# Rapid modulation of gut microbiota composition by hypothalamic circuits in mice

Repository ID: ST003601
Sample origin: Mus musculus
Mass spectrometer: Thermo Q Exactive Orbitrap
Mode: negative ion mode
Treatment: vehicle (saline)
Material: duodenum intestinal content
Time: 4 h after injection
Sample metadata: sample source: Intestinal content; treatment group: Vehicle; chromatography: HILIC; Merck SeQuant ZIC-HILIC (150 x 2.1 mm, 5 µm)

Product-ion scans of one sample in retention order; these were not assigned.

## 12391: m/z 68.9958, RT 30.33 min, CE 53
57.9317=780, 66.3844=730, 67.1875=999

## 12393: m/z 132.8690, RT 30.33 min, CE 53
67.9401=52, 68.9959=999, 71.0140=202, 112.9870=185, 115.0054=297, 132.8691=598

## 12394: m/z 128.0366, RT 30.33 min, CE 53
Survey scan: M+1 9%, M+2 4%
52.5720=207, 53.2092=215, 61.7988=228, 69.6676=227, 75.1507=233, 84.6157=212, 128.0368=999

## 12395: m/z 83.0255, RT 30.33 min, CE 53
53.8852=70, 59.1520=63, 78.7621=74, 83.0256=999

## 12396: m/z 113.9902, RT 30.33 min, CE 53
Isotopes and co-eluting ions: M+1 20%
58.9308=197, 64.9591=261, 68.9959=686, 69.9992=999, 91.9924=527

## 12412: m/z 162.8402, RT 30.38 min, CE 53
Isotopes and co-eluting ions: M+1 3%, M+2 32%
61.9883=999, 87.3076=28, 88.1581=27, 119.4301=33, 129.5591=28, 162.8406=631

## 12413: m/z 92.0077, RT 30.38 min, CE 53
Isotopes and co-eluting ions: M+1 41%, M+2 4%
66.2872=999, 70.7855=842, 88.5268=892

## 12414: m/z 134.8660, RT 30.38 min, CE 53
50.8993=76, 65.0148=186, 91.9914=149, 92.0260=508, 134.8667=999

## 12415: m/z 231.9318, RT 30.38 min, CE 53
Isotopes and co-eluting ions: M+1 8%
61.9883=999, 91.9883=66, 91.9931=64, 99.9269=131, 121.8851=54, 165.8476=53

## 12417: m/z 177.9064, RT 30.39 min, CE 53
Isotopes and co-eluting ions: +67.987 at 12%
61.9883=999, 69.9460=122, 92.9288=170, 94.8808=158

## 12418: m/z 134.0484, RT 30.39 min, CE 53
79.2698=317, 80.4261=297, 107.0380=604, 134.0488=999

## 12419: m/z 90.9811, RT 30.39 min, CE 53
54.8808=874, 58.1847=898, 71.2395=976, 71.5636=951, 73.7022=941, 75.8058=895, 79.2373=999

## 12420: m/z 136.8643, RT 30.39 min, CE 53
64.0476=342, 79.9579=396, 91.9893=380, 93.0354=376, 94.8820=296, 118.9167=366, 121.0474=348, 135.1639=327, 136.8642=999

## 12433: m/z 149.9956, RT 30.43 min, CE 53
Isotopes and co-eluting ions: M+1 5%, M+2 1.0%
81.9323=118, 91.9900=263, 106.0059=504, 149.9957=999

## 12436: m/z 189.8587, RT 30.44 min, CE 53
61.9883=999, 91.9899=70, 138.9535=48, 143.8666=511, 146.8915=63, 161.8772=281, 189.8581=94

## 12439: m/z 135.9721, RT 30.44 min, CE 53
61.9883=999, 65.0145=69, 91.9894=71, 135.9722=138

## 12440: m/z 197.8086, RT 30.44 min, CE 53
58.9381=153, 61.9882=999, 68.9957=185, 91.9911=212, 160.8429=298, 162.8405=461, 193.9256=218

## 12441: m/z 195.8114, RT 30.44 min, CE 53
61.9882=262, 91.9927=514, 160.8438=999, 181.0734=285

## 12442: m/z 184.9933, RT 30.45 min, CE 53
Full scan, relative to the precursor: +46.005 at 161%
54.9510=140, 62.0125=130, 68.9958=999, 91.9908=227, 94.8891=145, 114.9911=245

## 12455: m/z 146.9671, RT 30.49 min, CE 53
61.9883=999

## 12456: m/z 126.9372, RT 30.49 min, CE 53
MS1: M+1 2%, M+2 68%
51.7606=45, 59.1450=46, 62.1762=51, 64.4855=51, 82.9466=999, 111.5009=67, 118.5192=70

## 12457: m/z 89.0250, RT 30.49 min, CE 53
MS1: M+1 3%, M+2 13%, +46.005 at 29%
50.5934=84, 89.0251=999

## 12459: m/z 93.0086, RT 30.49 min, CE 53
64.0066=236, 65.0146=858, 65.9986=221, 89.9252=196, 93.0106=999

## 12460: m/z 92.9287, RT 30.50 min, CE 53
64.0069=347, 65.0146=999, 65.9987=187, 92.9292=786

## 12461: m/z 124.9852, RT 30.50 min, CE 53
61.9883=999, 87.1054=41, 91.9917=92, 96.9612=155, 98.1352=42

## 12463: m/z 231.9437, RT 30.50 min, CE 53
61.9884=999, 93.0169=54, 96.9012=52, 99.9273=191, 205.9720=57

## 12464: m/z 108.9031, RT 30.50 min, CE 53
56.3526=826, 65.6581=840, 77.6510=999, 80.5514=788, 84.7031=890, 85.7426=871, 100.6972=955

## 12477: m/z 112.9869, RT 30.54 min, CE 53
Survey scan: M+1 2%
68.9959=999, 112.9872=40

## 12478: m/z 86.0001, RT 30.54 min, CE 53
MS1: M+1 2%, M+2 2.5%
61.5179=35, 65.8148=41, 71.1754=40, 72.5334=44, 86.0002=999

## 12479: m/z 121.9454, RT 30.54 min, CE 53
54.2283=21, 55.3762=20, 59.6405=20, 60.2310=18, 61.5000=20, 61.9883=999, 63.6460=26, 63.9928=28, 67.5599=21, 71.4786=21, 72.5328=21, 74.1260=23, 86.7064=24

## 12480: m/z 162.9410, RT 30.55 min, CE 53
61.9884=999, 62.2574=27, 76.1414=30, 111.3098=32, 118.9939=38, 121.6278=32, 139.7701=34

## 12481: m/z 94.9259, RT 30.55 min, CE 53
53.9295=225, 61.9731=269, 91.9916=340, 94.9259=999

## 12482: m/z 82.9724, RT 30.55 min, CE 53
51.4288=876, 62.3212=999

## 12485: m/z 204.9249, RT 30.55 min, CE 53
61.9884=999, 65.0099=60, 79.9580=72, 89.8687=66, 91.9891=87, 91.9939=107

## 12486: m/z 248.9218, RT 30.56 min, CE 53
61.9884=274, 72.9784=205, 91.9890=313, 99.9270=999

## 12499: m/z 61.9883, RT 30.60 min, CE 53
61.9884=999

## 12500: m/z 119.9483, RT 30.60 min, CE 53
61.9883=999, 91.9905=12

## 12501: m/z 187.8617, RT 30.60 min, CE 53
61.9884=999, 141.8695=544, 143.0557=41, 159.8800=322, 187.8621=48

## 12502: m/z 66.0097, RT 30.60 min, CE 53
53.7379=11, 66.0097=999

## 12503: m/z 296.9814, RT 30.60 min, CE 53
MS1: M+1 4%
56.0020=82, 68.9959=999, 112.9871=145, 119.0520=213, 183.0132=306

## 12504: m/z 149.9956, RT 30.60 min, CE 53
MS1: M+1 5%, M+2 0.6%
55.6441=884, 56.1330=867, 65.1136=813, 69.0853=999, 77.0429=836, 77.3408=825, 96.5662=879, 134.7668=971

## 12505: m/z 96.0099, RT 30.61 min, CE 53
50.0034=576, 68.0143=999, 91.9916=181, 96.0101=203

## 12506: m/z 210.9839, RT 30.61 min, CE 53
51.6677=387, 65.3533=403, 65.4006=417, 68.9958=999, 71.8185=374, 98.1455=467, 115.3808=446, 126.8017=416, 189.5248=416, 197.8090=427

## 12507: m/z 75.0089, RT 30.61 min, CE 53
65.6415=172, 75.0089=999

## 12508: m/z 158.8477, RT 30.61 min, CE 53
85.0375=713, 91.9913=999, 100.1250=801, 127.1537=886

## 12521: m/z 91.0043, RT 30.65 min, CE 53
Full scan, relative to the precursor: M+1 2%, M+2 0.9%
56.8442=921, 65.9671=999, 81.6705=996

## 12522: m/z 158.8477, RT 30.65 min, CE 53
91.9914=999

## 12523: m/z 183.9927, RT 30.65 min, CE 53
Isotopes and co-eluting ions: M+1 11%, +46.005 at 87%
68.9958=999, 69.9992=459, 76.0122=20, 91.9895=31, 112.9876=102, 113.9904=211, 153.0517=27

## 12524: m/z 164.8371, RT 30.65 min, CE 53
56.0740=127, 61.9884=285, 91.9903=219, 153.9490=155, 164.8374=999

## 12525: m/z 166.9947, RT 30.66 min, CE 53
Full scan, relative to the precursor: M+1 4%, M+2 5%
57.4818=98, 68.9959=999, 86.9883=107, 92.6326=116, 126.6110=113, 133.5388=100, 133.7355=117

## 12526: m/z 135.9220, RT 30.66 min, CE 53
61.9884=999, 84.1186=56, 91.9919=80

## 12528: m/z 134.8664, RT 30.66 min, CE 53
64.0078=73, 65.0146=201, 91.9902=102, 92.0262=358, 99.9272=89, 134.8669=999

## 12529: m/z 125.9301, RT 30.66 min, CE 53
65.9986=230, 87.0197=244, 113.0239=207, 125.9302=999

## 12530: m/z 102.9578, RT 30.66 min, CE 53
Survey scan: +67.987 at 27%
59.0138=456, 61.9883=999, 72.9357=431, 91.9923=532

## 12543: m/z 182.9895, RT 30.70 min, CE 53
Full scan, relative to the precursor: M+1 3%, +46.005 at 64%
68.9958=999, 112.9870=264

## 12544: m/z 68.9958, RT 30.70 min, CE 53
54.1991=999

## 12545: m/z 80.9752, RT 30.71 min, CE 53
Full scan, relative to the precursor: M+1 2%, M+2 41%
57.0401=999, 65.7495=926

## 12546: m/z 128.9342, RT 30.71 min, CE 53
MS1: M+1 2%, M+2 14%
54.0435=65, 56.9236=75, 58.0881=85, 84.9437=999, 86.9021=75, 91.9926=97

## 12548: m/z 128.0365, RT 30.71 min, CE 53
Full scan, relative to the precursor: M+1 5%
82.9469=237, 91.9885=255, 95.9951=227, 128.0368=999

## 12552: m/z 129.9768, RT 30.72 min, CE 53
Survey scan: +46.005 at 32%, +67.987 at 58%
61.9883=999, 67.9164=84, 91.9920=103, 123.8447=84

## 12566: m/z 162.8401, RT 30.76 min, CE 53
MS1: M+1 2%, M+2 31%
52.6991=26, 54.7161=26, 56.3670=25, 61.9883=999, 64.5659=31, 85.4910=25, 88.6362=30, 117.0094=32, 162.8405=634

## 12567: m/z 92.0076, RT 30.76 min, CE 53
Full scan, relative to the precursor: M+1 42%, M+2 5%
50.5255=827, 55.2895=759, 63.3363=706, 84.0678=999

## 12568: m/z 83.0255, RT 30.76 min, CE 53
50.7190=53, 70.0231=61, 73.0196=71, 83.0256=999

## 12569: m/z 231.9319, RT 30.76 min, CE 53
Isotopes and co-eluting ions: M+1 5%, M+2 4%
52.6775=47, 61.9883=999, 64.5593=54, 77.6989=49, 87.1833=50, 96.1830=57, 99.9273=130

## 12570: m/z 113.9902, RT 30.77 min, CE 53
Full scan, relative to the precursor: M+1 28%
68.9959=999, 68.9995=283, 69.9992=975, 70.0301=305, 91.9896=588, 91.9945=395

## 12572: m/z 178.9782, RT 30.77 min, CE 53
84.9914=999, 155.9707=305

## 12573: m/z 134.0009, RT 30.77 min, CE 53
55.5312=522, 61.6896=686, 64.3976=526, 65.3812=549, 77.5242=620, 84.4802=564, 88.5681=604, 90.0110=639, 91.9924=999

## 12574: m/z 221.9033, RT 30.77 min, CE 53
91.9887=999, 91.9937=686, 99.9271=733, 115.9222=593, 118.9019=938

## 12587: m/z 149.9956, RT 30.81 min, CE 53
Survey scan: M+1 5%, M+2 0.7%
50.0627=109, 91.9910=386, 106.0058=486, 135.8274=163, 149.9957=999

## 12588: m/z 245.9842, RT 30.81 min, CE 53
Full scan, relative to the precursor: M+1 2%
61.9884=999, 62.7270=11, 74.2049=10, 91.9895=12, 128.4798=11, 163.6715=11, 204.3365=12, 208.2959=13

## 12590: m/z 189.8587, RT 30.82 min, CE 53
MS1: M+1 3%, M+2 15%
51.9804=50, 61.9883=999, 65.0015=50, 143.8664=566, 161.8770=332

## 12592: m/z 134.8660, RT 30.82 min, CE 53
65.0146=314, 66.0101=90, 79.9574=89, 80.9453=92, 91.9907=150, 92.0263=258, 99.9267=157, 134.8667=999

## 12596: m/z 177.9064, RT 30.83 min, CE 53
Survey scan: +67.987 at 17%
50.0110=111, 59.0390=114, 61.9883=999, 75.9827=130, 91.9926=223, 108.0791=170, 130.9227=174, 172.8389=157

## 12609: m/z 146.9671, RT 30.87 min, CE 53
61.9884=999
